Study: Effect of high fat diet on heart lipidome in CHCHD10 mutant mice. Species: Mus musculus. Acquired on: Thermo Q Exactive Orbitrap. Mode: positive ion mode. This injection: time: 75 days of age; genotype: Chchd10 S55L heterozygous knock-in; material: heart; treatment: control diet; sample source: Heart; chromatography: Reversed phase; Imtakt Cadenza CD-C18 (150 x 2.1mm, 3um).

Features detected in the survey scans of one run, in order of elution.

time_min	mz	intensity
20.60	600.571	5.9e5
20.60	744.624	5.9e5
20.60	693.685	5.8e5
20.60	850.568	2.5e5
20.60	556.544	2.4e5
20.62	828.587	1.6e6
20.62	630.521	1.4e6
20.62	820.582	1.4e6
20.62	636.599	1.0e6
20.62	666.513	8.3e5
20.62	719.542	5.3e5
20.62	650.618	5.0e5
20.62	923.606	3.2e5
20.62	846.594	2.9e5
20.64	660.556	4.7e6
20.64	686.571	3.7e6
20.64	624.235	3.4e6
20.64	968.699	2.0e6
20.64	691.526	1.1e6
20.64	682.487	6.1e5
20.64	865.647	5.0e5
20.64	708.505	2.8e5
20.64	664.945	2.2e5
20.66	892.677	3.6e6
20.66	946.717	2.3e6
20.66	920.640	9.7e5
20.66	644.596	8.5e5
20.66	855.605	7.4e5
20.66	626.586	5.4e5
20.66	878.658	2.6e5
20.68	726.540	9.2e5
20.68	912.602	4.5e5
20.69	801.654	1.3e6
20.69	828.689	1.1e6
20.69	774.658	9.8e5
20.69	903.653	9.8e5
20.69	832.655	7.8e5
20.69	1022.749	6.7e5
20.69	768.587	4.8e5
20.71	836.167	1.1e6
20.71	872.635	1.0e6
20.71	733.584	6.4e5
20.71	855.664	5.7e5
20.71	897.635	5.3e5
20.73	775.669	1.8e6
20.73	854.604	1.5e6
20.73	874.697	7.2e5
20.75	866.661	5.3e6
20.75	1165.763	5.5e5
20.75	874.635	5.3e5
20.77	642.545	4.2e6
20.77	1191.778	2.8e6
20.77	752.636	6.3e5
20.77	1182.792	5.6e5
20.77	647.501	4.9e5
20.79	819.694	1.4e6
20.79	770.651	1.1e6
20.79	625.517	1.0e6
20.79	645.544	7.3e5
20.79	345.326	6.3e5
20.79	648.555	5.4e5
20.79	728.556	5.3e5
20.81	626.512	5.3e6
20.81	604.577	4.2e6
20.81	732.585	3.8e6
20.81	588.557	3.8e6
20.81	839.697	2.9e6
20.81	385.273	2.7e6
20.81	569.539	1.7e6
20.83	846.620	2.1e6
20.83	1198.088	6.5e5
20.83	803.675	2.3e5
20.85	668.561	1.9e6
20.85	706.574	1.3e6
20.85	787.548	1.0e6
20.85	732.625	5.2e5
20.85	918.758	4.2e5
20.85	587.549	3.9e5
20.85	886.586	3.9e5
20.87	609.533	9.5e5
20.87	754.573	9.2e5
20.87	890.658	5.2e5
20.87	845.720	4.1e5
20.87	438.378	2.8e5
20.89	783.609	2.2e6
20.89	810.151	1.1e6
20.89	598.541	7.3e5
20.89	796.666	7.2e5
20.89	712.610	4.7e5
20.89	1173.768	3.5e5
20.89	764.605	3.4e5
20.89	761.644	3.1e5
20.91	784.583	1.9e6
20.91	894.627	1.6e6
20.91	759.573	1.5e6
20.91	782.569	1.4e6
20.91	877.639	8.3e5
20.91	835.600	7.7e5
20.91	806.569	5.9e5
20.91	996.734	5.8e5
20.91	750.623	4.7e5
20.91	766.533	4.1e5
20.91	603.533	4.0e5
20.91	673.514	3.6e5
20.91	871.619	2.5e5
20.93	823.160	9.6e5
20.93	1022.749	2.7e5
20.93	491.428	2.4e5
20.95	778.571	1.5e6
20.95	568.566	1.5e6
20.95	864.645	1.1e6
20.95	762.637	6.2e5
20.95	904.682	5.6e5
20.95	821.649	3.4e5
20.95	1174.775	2.9e5
20.95	631.469	2.8e5
20.95	515.412	2.6e5
20.95	893.622	2.4e5
20.95	591.552	2.3e5
20.97	920.641	9.4e5
20.97	996.310	4.9e5
20.97	826.571	4.7e5
20.97	832.621	3.1e5
20.97	728.601	3.1e5
20.97	800.553	2.6e5
20.99	712.584	1.2e6
20.99	615.495	7.7e5
20.99	771.635	6.2e5
20.99	717.541	5.7e5
20.99	553.389	4.4e5
20.99	742.617	3.5e5
21.01	653.550	3.0e6
21.01	665.490	1.7e6
21.01	341.305	9.8e5
21.01	635.540	5.1e5
21.01	393.297	2.8e5
21.03	707.500	3.5e6
21.03	670.576	3.3e6
21.03	675.532	2.2e6
21.03	902.699	7.0e5
21.03	311.237	5.6e5
21.03	738.623	4.6e5
21.05	580.566	2.6e6
21.05	562.556	2.5e6
21.05	800.616	2.0e6
21.05	624.556	1.7e6
21.05	602.548	1.4e6
21.05	609.523	1.1e6
21.05	756.633	1.1e6
21.05	850.632	9.0e5
21.05	894.692	6.2e5
21.05	822.597	4.8e5
21.05	785.232	3.4e5
21.05	793.614	2.4e5
21.07	693.541	5.1e6
21.07	796.582	3.1e6
21.07	806.605	2.1e6
21.07	683.500	1.9e6
21.07	709.517	1.5e6
21.07	758.602	1.4e6
21.07	909.707	1.0e6
21.07	629.511	7.9e5
21.07	828.647	7.6e5
21.07	650.571	7.1e5
21.07	671.558	6.7e5
21.07	818.563	6.7e5
21.07	878.698	6.0e5
21.07	657.485	5.8e5
21.07	828.587	5.4e5
21.07	931.689	4.0e5
21.07	389.305	3.5e5
21.07	616.499	3.2e5
21.07	812.553	3.2e5
21.07	651.553	2.9e5
21.07	684.577	2.9e5
21.07	645.486	2.8e5
21.07	1129.203	2.4e5
21.07	589.518	2.3e5
21.08	770.566	2.4e6
21.08	782.649	9.0e5
21.08	632.597	7.7e5
21.08	612.591	7.2e5
21.08	854.653	4.6e5
21.08	655.527	3.9e5
21.08	634.575	2.9e5
21.08	745.621	2.7e5
21.10	309.326	4.0e5
21.10	654.579	3.9e5
21.10	895.575	2.2e5
21.12	1130.125	5.3e6
21.12	638.655	5.2e6
21.12	624.642	3.1e6
21.12	609.604	3.0e6
21.12	603.522	2.4e6
21.12	1152.107	2.2e6
21.12	623.619	2.2e6
21.12	610.626	1.7e6
21.12	824.615	1.6e6
21.12	838.681	1.5e6
21.12	960.733	1.0e6
